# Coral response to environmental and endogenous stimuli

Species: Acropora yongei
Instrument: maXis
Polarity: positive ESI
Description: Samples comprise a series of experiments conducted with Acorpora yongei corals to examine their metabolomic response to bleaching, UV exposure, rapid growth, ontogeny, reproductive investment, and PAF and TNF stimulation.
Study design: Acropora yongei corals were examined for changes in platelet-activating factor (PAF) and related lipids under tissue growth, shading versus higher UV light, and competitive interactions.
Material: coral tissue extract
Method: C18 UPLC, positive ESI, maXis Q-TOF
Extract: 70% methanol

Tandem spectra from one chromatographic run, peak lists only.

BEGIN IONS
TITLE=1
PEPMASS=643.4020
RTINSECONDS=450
136.073 20
143.088 18
278.084 25
292.684 20
325.160 15
325.214 18
335.221 15
337.118 16
341.179 100
342.182 40
344.203 16
344.743 22
353.208 15
357.228 22
359.186 21
360.191 17
513.129 18
545.910 22
END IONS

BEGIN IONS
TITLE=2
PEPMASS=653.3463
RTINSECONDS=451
70.885 15
149.089 13
153.067 14
157.101 17
286.954 13
381.198 16
415.212 13
433.228 15
519.156 16
531.322 16
561.278 16
576.314 16
593.317 20
594.324 15
609.349 16
635.333 30
636.333 15
653.341 100
END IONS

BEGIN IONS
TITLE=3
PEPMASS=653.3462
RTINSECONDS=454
135.113 19
165.930 20
196.121 22
236.911 19
243.944 28
379.355 26
383.280 19
407.230 20
435.387 19
531.306 19
561.281 36
575.318 54
576.308 25
577.330 23
594.635 19
635.337 26
636.347 29
653.345 100
END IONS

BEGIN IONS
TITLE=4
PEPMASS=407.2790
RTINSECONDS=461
133.099 10
153.977 10
158.970 12
168.093 13
184.071 12
198.135 10
201.096 10
213.043 10
255.090 12
280.202 10
281.173 44
295.152 24
295.202 17
296.150 13
347.171 12
348.214 12
405.232 13
407.281 100
END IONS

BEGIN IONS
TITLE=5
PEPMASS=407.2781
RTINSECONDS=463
48.977 10
119.086 12
125.000 8
126.056 9
184.066 10
191.150 11
196.070 9
219.068 10
265.132 8
281.169 20
281.202 9
295.152 44
296.160 9
297.167 9
339.218 10
347.286 12
389.201 8
407.276 100
END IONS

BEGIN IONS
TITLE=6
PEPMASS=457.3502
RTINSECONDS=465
103.023 59
103.948 100
107.965 69
123.045 77
190.051 91
194.932 99
261.136 60
296.208 65
305.176 91
313.215 75
323.150 67
331.177 77
331.208 89
332.202 64
358.177 59
369.240 56
385.898 65
455.258 75
END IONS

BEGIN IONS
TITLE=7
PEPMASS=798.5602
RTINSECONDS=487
129.055 16
184.073 100
184.101 16
186.080 15
195.093 15
226.946 15
243.940 17
255.907 22
273.259 18
335.260 15
619.414 16
632.344 17
700.549 15
729.771 20
780.561 16
795.615 17
796.549 23
798.566 25
END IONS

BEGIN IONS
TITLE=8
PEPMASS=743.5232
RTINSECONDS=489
200.952 4
205.086 5
208.121 5
294.166 3
300.204 4
306.147 4
325.925 3
333.285 4
378.343 4
383.255 100
384.259 46
385.265 11
392.868 4
415.244 4
422.842 3
427.232 4
535.097 4
740.752 4
END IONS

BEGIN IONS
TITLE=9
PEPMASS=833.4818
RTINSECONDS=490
107.965 10
184.072 86
185.075 10
286.863 9
351.228 10
363.932 10
448.852 10
453.667 9
505.990 10
515.276 8
563.391 9
813.571 8
830.562 18
830.584 15
830.607 16
831.504 9
831.572 10
833.481 100
END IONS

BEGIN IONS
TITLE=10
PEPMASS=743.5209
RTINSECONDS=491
184.069 12
226.958 9
321.210 11
336.935 11
337.136 10
381.228 10
383.254 100
384.253 21
385.270 10
386.852 12
390.867 10
405.893 17
429.265 13
454.927 11
461.342 11
475.846 12
550.821 10
568.893 11
END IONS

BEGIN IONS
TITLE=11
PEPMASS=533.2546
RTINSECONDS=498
113.017 13
201.161 13
222.940 13
257.199 14
265.149 15
341.186 13
343.196 16
381.159 14
390.250 13
402.768 17
405.285 15
455.148 15
473.393 28
505.257 18
515.239 100
516.253 26
531.412 14
533.256 97
END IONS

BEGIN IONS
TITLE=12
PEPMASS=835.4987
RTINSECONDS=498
135.007 8
184.072 10
185.072 9
294.935 8
301.219 10
411.274 10
427.245 8
429.294 32
430.300 25
432.204 9
517.260 17
822.551 8
831.454 10
831.577 10
832.591 33
833.487 18
833.609 20
835.506 100
END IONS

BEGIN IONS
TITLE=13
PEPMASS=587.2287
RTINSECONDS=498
260.940 7
301.223 8
332.269 9
354.072 7
406.303 8
465.275 8
483.217 16
486.205 10
488.736 7
499.218 9
511.207 14
513.242 8
522.640 8
527.211 9
528.221 12
543.245 24
569.228 8
587.230 100
END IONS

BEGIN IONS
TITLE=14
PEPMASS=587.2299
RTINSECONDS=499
123.047 6
173.076 7
252.067 6
261.175 6
301.143 7
322.035 6
322.157 7
424.292 6
481.202 6
483.212 11
500.224 7
509.219 7
511.215 8
524.133 8
527.202 18
541.267 7
543.243 6
587.230 100
END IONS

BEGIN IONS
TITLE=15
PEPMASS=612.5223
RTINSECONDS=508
95.086 12
123.043 12
135.118 11
144.106 10
147.123 9
159.113 9
177.164 10
217.114 9
217.137 9
281.045 15
295.109 10
297.202 31
298.216 10
381.288 17
426.287 9
535.438 11
540.275 10
612.518 100
END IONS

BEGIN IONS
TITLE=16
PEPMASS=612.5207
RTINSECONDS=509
123.113 9
139.112 8
150.095 11
153.047 10
153.165 11
167.176 9
177.166 10
195.169 10
249.159 9
253.114 9
283.255 8
297.205 38
298.207 19
367.178 9
381.288 9
433.388 10
537.453 10
612.518 100
END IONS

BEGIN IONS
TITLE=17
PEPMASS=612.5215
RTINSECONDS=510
141.159 12
169.098 11
195.177 12
202.969 12
239.254 12
257.250 12
262.911 10
269.196 12
270.173 10
297.204 50
305.031 10
307.155 12
343.182 12
357.297 10
389.861 12
398.987 10
610.509 11
612.522 100
END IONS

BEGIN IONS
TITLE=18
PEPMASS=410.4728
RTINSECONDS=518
123.085 8
150.127 10
158.191 18
183.004 12
184.071 6
186.191 9
187.214 4
192.078 7
210.003 7
221.035 9
242.280 9
244.298 11
245.061 7
256.159 4
351.176 9
408.746 5
410.470 100
END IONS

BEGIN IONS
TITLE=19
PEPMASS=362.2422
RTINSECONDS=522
96.092 14
121.027 13
146.070 16
149.025 36
150.023 19
151.005 16
158.965 28
203.142 17
206.108 11
242.885 15
272.106 10
275.178 17
288.207 11
362.242 100
END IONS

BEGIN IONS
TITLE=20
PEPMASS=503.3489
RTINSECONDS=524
99.045 18
147.118 24
153.010 23
166.102 25
184.880 17
193.017 16
291.246 22
341.234 24
393.297 14
400.782 15
415.176 14
430.188 16
452.304 20
468.294 14
500.345 19
501.351 19
501.382 18
503.344 100
END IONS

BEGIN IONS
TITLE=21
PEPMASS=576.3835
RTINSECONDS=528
141.164 26
142.960 28
197.070 31
216.921 25
217.948 25
219.101 30
226.952 21
249.144 32
281.039 28
357.128 24
372.249 23
423.261 25
439.250 22
448.824 22
498.846 26
519.234 25
543.909 33
576.380 100
END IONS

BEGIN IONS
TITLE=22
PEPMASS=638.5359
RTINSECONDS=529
119.085 16
151.147 16
152.157 14
157.053 14
158.963 12
175.142 13
193.154 14
200.952 14
223.137 13
226.946 14
264.899 14
277.086 17
282.274 14
295.192 33
296.194 34
383.202 13
386.188 14
638.536 100
END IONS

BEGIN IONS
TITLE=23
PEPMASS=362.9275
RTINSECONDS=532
90.980 42
121.103 43
149.021 47
149.126 30
158.964 100
161.105 54
207.103 47
246.171 39
279.080 37
293.140 37
299.154 29
307.165 34
307.224 31
321.857 33
323.168 42
347.167 40
361.042 29
361.194 29
END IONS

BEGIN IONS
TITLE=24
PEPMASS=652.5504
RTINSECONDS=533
165.162 11
166.179 11
181.156 13
207.175 12
208.173 13
211.098 11
220.106 11
230.930 13
253.158 14
309.202 28
310.207 15
310.926 11
311.294 11
359.870 13
396.307 21
426.299 12
534.356 12
652.549 100
END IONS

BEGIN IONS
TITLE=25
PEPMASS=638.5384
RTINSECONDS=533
109.099 24
135.134 25
144.094 32
151.146 25
216.944 24
248.117 23
267.269 21
272.977 21
281.168 28
292.231 21
294.921 22
295.200 31
297.207 100
298.215 22
334.955 23
341.234 25
465.300 22
638.539 60
END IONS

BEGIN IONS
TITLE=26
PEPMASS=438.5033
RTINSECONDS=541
179.049 5
179.155 6
186.223 7
209.075 4
214.249 5
227.060 4
238.042 4
242.277 5
252.123 5
263.137 5
267.165 8
271.902 4
303.139 5
321.214 4
351.210 5
363.279 5
364.262 4
438.500 100
END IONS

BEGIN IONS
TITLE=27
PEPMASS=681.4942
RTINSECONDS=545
146.002 27
164.008 71
200.951 25
221.141 17
341.161 18
351.143 19
363.250 17
397.327 20
422.319 18
510.167 22
540.473 100
541.470 44
547.478 19
558.475 28
617.544 17
638.455 32
640.446 24
681.484 50
END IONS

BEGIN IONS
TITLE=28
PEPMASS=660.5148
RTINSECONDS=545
111.039 6
134.102 6
245.234 8
262.251 29
262.289 7
263.254 13
287.832 6
367.170 7
404.924 6
500.480 58
501.480 17
502.492 7
518.495 100
519.492 23
520.503 8
598.458 12
599.469 8
600.483 6
END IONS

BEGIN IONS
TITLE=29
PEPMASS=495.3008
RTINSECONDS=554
124.087 4
150.917 4
168.070 5
185.008 4
207.140 5
226.951 7
230.117 5
247.174 4
252.867 4
284.287 4
293.187 4
301.215 4
337.143 6
363.257 4
393.287 5
408.270 4
431.302 4
495.300 100
END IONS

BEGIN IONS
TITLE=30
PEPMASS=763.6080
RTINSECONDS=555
147.113 3
158.960 2
184.074 47
200.949 6
216.923 3
217.947 3
226.949 4
227.958 3
268.924 3
353.911 3
393.297 100
394.302 27
395.305 6
404.904 3
432.236 3
443.321 3
468.818 3
666.277 3
END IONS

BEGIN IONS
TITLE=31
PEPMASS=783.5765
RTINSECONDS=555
125.002 8
150.104 8
184.072 51
185.073 9
226.950 18
294.939 8
329.914 8
374.918 7
378.918 13
393.296 100
394.302 27
413.265 79
414.268 21
434.320 7
443.333 7
511.210 7
593.432 8
729.491 8
END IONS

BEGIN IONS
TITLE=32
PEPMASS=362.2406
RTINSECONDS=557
135.007 15
151.130 19
158.965 31
171.873 8
305.152 8
344.222 13
357.966 8
362.242 100
END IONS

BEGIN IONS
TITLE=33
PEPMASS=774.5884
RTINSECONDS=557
104.107 15
161.136 20
184.078 20
226.954 35
352.909 13
354.893 14
368.984 14
403.362 15
407.282 17
413.278 25
415.265 15
420.868 13
434.897 13
446.882 13
507.147 12
770.578 13
772.585 14
774.585 100
END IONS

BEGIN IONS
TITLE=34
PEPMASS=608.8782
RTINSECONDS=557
107.968 14
111.046 17
129.059 15
159.123 16
191.073 13
200.952 100
203.062 17
226.952 44
235.129 13
238.154 16
238.181 13
251.117 13
253.241 16
272.868 14
286.965 13
326.911 13
336.926 24
345.242 14
END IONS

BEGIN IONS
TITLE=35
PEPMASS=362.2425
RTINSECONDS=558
104.978 11
149.024 10
193.131 11
226.962 14
228.981 12
230.054 15
253.016 9
253.105 9
293.212 14
326.861 16
335.166 8
362.246 100
END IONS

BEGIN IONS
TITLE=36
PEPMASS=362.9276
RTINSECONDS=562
96.057 57
153.126 47
158.962 100
161.014 47
177.123 53
179.141 56
182.888 45
195.097 55
205.172 41
226.950 99
252.276 46
263.153 44
291.222 53
301.137 55
308.233 43
333.245 47
361.167 98
361.241 74
END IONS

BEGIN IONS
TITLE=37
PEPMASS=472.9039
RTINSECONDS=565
111.010 15
123.083 13
158.968 11
190.911 17
200.952 100
249.926 11
280.912 15
301.185 13
311.263 11
335.042 14
336.925 13
361.337 12
397.216 11
406.339 13
441.254 13
470.295 14
470.387 27
471.336 29
END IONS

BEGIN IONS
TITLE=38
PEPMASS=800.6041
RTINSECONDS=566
132.104 16
186.074 9
200.958 11
226.949 9
243.943 13
263.146 11
388.849 10
395.923 16
398.887 11
404.923 11
407.326 9
557.878 10
561.149 9
624.914 9
768.827 11
796.513 10
797.482 9
800.605 100
END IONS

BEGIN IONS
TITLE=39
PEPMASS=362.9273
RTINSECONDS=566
104.963 14
107.082 17
121.062 22
158.966 100
193.155 33
212.047 12
216.844 23
226.943 18
227.886 16
232.059 29
242.054 18
253.215 24
292.197 26
308.229 19
333.263 27
344.227 30
361.200 14
361.251 55
END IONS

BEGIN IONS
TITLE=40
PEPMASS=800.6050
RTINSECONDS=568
104.105 20
158.963 19
178.099 10
184.074 8
200.954 18
226.949 21
276.933 8
294.942 9
320.858 8
326.901 11
454.868 9
466.534 9
485.301 10
529.858 9
579.318 8
745.489 10
796.493 8
800.604 100
END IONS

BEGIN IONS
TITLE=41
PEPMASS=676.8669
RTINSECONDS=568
200.952 100
207.178 16
226.953 23
265.966 13
308.240 13
327.829 12
336.931 23
392.254 14
393.298 22
404.932 13
413.260 13
439.233 13
515.811 20
528.493 12
541.307 12
593.554 14
616.440 13
618.821 19
END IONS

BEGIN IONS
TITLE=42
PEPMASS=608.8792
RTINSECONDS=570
158.960 10
192.920 8
200.952 100
226.952 12
233.128 11
239.162 8
269.940 10
270.975 11
293.211 11
294.938 9
312.926 8
337.856 14
379.296 10
393.303 16
470.371 8
530.801 10
606.408 11
606.888 11
END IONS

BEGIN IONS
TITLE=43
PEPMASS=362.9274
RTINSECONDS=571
102.950 33
123.082 44
123.115 39
137.091 33
149.024 42
149.096 44
158.962 100
177.126 40
179.142 80
189.091 34
191.075 34
226.946 63
230.062 36
251.053 29
262.220 38
274.141 32
317.280 31
344.228 35
END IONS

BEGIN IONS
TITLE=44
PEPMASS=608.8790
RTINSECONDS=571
131.068 12
158.967 13
165.087 13
184.890 17
200.952 100
223.095 17
226.964 17
268.943 12
337.852 11
345.881 18
393.298 10
395.289 11
397.191 16
405.844 14
431.892 12
435.103 9
606.401 14
607.342 12
END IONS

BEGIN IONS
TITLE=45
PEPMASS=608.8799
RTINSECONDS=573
90.973 14
135.002 12
184.079 15
200.951 100
201.954 14
218.059 11
226.951 22
255.226 15
272.023 14
276.267 13
309.166 11
336.925 24
338.939 13
394.289 14
415.848 11
420.353 12
420.859 12
607.328 16
END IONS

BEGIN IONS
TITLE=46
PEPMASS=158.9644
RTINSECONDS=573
94.057 12
117.060 20
128.049 14
134.097 18
144.078 14
145.077 16
146.086 100
END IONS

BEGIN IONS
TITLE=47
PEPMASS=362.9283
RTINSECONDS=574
90.975 74
112.080 40
137.129 33
149.022 38
151.037 41
158.964 100
162.201 34
179.136 31
191.117 32
213.025 37
227.027 37
233.168 36
295.119 32
305.163 38
315.183 40
324.322 36
340.352 32
361.155 37
END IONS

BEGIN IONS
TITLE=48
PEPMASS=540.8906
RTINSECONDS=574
107.088 10
125.131 12
158.961 11
184.893 12
200.952 100
270.958 9
277.168 12
279.147 9
282.234 10
286.297 12
299.150 16
337.707 13
337.845 13
342.846 13
393.334 11
427.224 10
539.151 13
539.253 10
END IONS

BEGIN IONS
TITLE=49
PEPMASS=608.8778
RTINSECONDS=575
135.007 12
158.962 10
190.922 8
200.873 9
200.952 100
226.881 9
226.959 8
244.986 10
265.963 10
270.857 10
279.187 13
280.895 10
314.209 10
335.221 15
336.926 23
488.336 9
606.394 12
606.433 12
END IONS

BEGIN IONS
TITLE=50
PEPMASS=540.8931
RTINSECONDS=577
129.990 21
132.996 10
158.960 12
200.952 100
221.188 11
237.123 12
252.876 10
270.980 10
311.175 10
336.927 10
336.959 10
385.172 10
456.419 10
465.266 11
483.300 10
536.355 10
536.599 10
538.591 10
END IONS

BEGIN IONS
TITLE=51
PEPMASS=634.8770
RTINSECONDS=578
109.103 15
121.099 12
158.965 12
218.929 16
219.976 17
226.950 100
227.953 15
243.204 14
245.188 13
264.922 14
275.907 12
295.150 11
362.852 15
362.923 18
371.154 13
590.115 11
600.360 14
631.443 12
END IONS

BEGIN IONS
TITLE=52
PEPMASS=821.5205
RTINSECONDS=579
132.989 10
158.964 10
206.053 11
226.952 16
291.217 11
393.054 10
410.860 12
431.917 11
498.893 9
519.301 11
617.068 11
647.811 11
728.824 9
756.461 9
761.521 10
763.503 14
764.528 13
821.514 100
END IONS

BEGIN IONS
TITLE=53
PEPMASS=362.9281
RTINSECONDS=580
90.976 45
99.078 56
109.022 47
119.071 55
122.978 44
123.114 55
132.888 39
148.111 45
158.964 100
223.092 44
226.948 49
232.059 37
233.067 38
242.060 41
345.134 41
347.170 47
361.188 42
361.260 39
END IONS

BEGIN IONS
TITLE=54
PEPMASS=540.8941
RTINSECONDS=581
135.002 17
158.961 25
176.026 14
197.114 11
200.954 100
216.929 14
226.880 14
250.108 12
262.917 16
270.870 15
270.971 17
277.175 14
310.926 11
328.225 12
337.147 14
382.353 11
441.308 12
483.251 13
END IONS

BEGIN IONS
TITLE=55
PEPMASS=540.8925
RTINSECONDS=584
176.943 9
200.953 100
203.065 8
228.960 9
233.916 10
243.941 9
272.875 8
286.193 8
309.265 7
326.893 9
336.926 34
347.895 9
378.909 8
399.158 7
457.303 8
512.377 9
526.377 7
539.360 10
END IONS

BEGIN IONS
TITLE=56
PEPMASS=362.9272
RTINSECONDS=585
90.983 16
123.043 9
150.129 13
157.109 10
158.964 100
159.967 14
192.026 12
193.012 17
219.098 14
226.949 14
284.291 14
294.109 12
303.171 11
305.146 15
305.181 13
344.160 10
361.167 14
361.206 13
END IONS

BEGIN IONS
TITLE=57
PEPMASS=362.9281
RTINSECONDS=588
90.978 53
91.980 26
105.071 25
150.125 60
158.965 100
179.142 26
199.991 24
212.044 20
226.957 52
228.105 30
230.063 21
232.051 21
240.058 28
249.102 21
305.201 29
321.186 25
354.900 35
361.261 42
END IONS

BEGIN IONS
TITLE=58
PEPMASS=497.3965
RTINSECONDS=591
137.131 10
158.964 52
162.942 10
200.952 7
207.106 7
226.951 24
230.942 7
243.850 9
248.936 8
291.806 8
315.133 8
321.250 8
382.283 8
396.324 9
455.314 7
481.320 7
494.560 7
497.398 100
END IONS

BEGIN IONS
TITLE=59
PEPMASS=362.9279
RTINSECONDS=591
90.975 11
90.988 11
158.964 100
193.075 13
203.025 13
226.950 38
242.052 18
248.111 16
273.141 16
293.211 11
295.051 11
317.172 12
347.182 13
349.355 11
361.140 13
361.167 23
361.243 12
361.355 11
END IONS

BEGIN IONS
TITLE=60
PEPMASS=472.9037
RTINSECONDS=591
142.988 25
183.941 32
184.106 27
195.099 27
200.950 100
226.948 31
239.125 35
248.202 26
265.963 29
270.978 29
287.079 26
326.234 29
361.314 32
365.845 23
381.190 21
430.282 24
471.261 23
471.352 32
END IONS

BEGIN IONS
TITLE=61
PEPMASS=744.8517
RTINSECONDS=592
158.971 21
200.953 37
226.953 29
294.938 34
336.923 100
358.143 19
404.912 83
445.868 21
471.149 20
472.903 49
476.829 20
540.779 28
540.809 21
540.891 21
541.886 20
608.883 43
734.753 22
742.585 32
END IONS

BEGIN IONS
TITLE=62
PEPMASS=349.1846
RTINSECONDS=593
150.124 16
164.079 11
210.947 14
233.101 15
235.101 11
237.049 11
319.138 11
347.178 12
349.184 100
END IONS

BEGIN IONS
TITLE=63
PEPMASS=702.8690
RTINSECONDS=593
158.967 13
206.889 14
226.952 100
227.955 15
230.985 15
233.912 14
268.937 27
275.904 14
294.946 16
314.303 13
343.889 14
353.092 14
362.887 14
362.928 24
393.285 27
496.837 14
630.799 16
699.486 19
END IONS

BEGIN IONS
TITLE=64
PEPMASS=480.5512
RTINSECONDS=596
140.963 10
190.922 10
207.909 9
242.284 8
275.006 8
295.893 8
297.865 4
305.271 7
334.216 8
344.130 6
356.815 7
392.258 9
439.358 6
441.291 6
477.346 7
478.168 7
478.264 8
480.551 100
END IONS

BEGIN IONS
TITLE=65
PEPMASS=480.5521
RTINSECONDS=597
135.012 10
136.947 8
158.960 13
171.102 9
188.988 11
206.892 9
232.922 14
232.976 10
256.299 10
264.197 9
273.763 10
275.901 8
276.983 8
321.125 12
344.152 9
414.252 9
478.530 13
480.550 100
END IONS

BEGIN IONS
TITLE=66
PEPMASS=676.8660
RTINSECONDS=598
107.969 13
136.005 12
200.951 100
201.949 14
216.955 16
225.124 17
226.949 37
239.965 14
250.187 13
256.994 12
268.944 23
277.165 13
336.928 32
377.267 12
404.905 20
413.340 12
500.761 14
617.459 15
END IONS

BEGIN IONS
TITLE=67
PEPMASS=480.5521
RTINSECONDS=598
158.960 5
184.887 5
209.913 9
210.081 10
215.071 10
259.235 7
260.907 6
301.132 7
344.140 8
347.218 9
352.833 10
353.132 8
393.231 11
415.317 8
435.203 7
435.241 7
478.337 7
480.550 100
END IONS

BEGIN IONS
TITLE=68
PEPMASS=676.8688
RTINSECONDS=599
150.128 7
158.963 7
191.119 9
192.067 9
200.951 100
216.926 12
226.952 14
252.879 8
266.859 7
336.925 21
338.921 7
392.880 7
404.905 13
431.173 7
434.427 7
515.882 7
674.555 8
674.900 7
END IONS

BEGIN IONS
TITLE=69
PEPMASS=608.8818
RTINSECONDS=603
131.999 12
141.072 8
158.963 13
200.952 100
201.957 9
226.948 7
228.956 10
251.089 10
296.188 11
303.892 8
320.862 9
336.930 15
366.904 9
375.809 8
378.917 9
404.912 8
521.236 10
561.368 8
END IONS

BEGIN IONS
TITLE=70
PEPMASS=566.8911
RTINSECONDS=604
107.967 10
137.059 10
158.963 65
159.965 11
195.107 10
226.952 100
227.952 12
228.947 11
249.155 12
294.937 18
295.947 17
320.006 11
360.852 13
361.249 12
386.919 12
481.297 13
498.915 10
564.587 11
END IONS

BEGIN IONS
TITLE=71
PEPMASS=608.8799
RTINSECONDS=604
150.129 12
158.967 11
189.094 15
200.952 100
216.920 13
226.953 15
234.948 12
243.946 13
249.140 14
251.123 13
268.934 24
272.056 12
291.153 13
299.918 11
320.868 13
336.918 22
405.837 12
419.371 12
END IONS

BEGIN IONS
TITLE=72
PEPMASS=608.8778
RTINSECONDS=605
132.986 12
135.007 9
158.973 9
200.952 100
201.957 14
226.953 15
242.940 12
252.870 15
253.871 9
259.072 12
268.928 10
269.873 10
294.207 9
336.923 10
340.253 12
446.275 11
606.405 8
606.667 8
END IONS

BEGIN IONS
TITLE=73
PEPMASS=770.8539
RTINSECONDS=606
158.965 17
184.073 33
200.956 16
226.952 100
227.955 17
294.939 43
294.964 16
310.922 17
362.843 21
362.922 42
420.872 21
430.916 47
440.142 16
445.969 18
481.870 17
489.919 17
498.889 18
605.780 17
END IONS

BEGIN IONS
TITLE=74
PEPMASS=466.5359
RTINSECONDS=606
158.964 33
174.932 13
175.952 10
200.955 15
210.081 13
221.120 17
226.949 19
243.943 15
311.122 16
335.190 12
380.208 15
394.199 16
397.192 10
403.263 10
404.207 19
405.240 14
431.141 12
466.531 100
END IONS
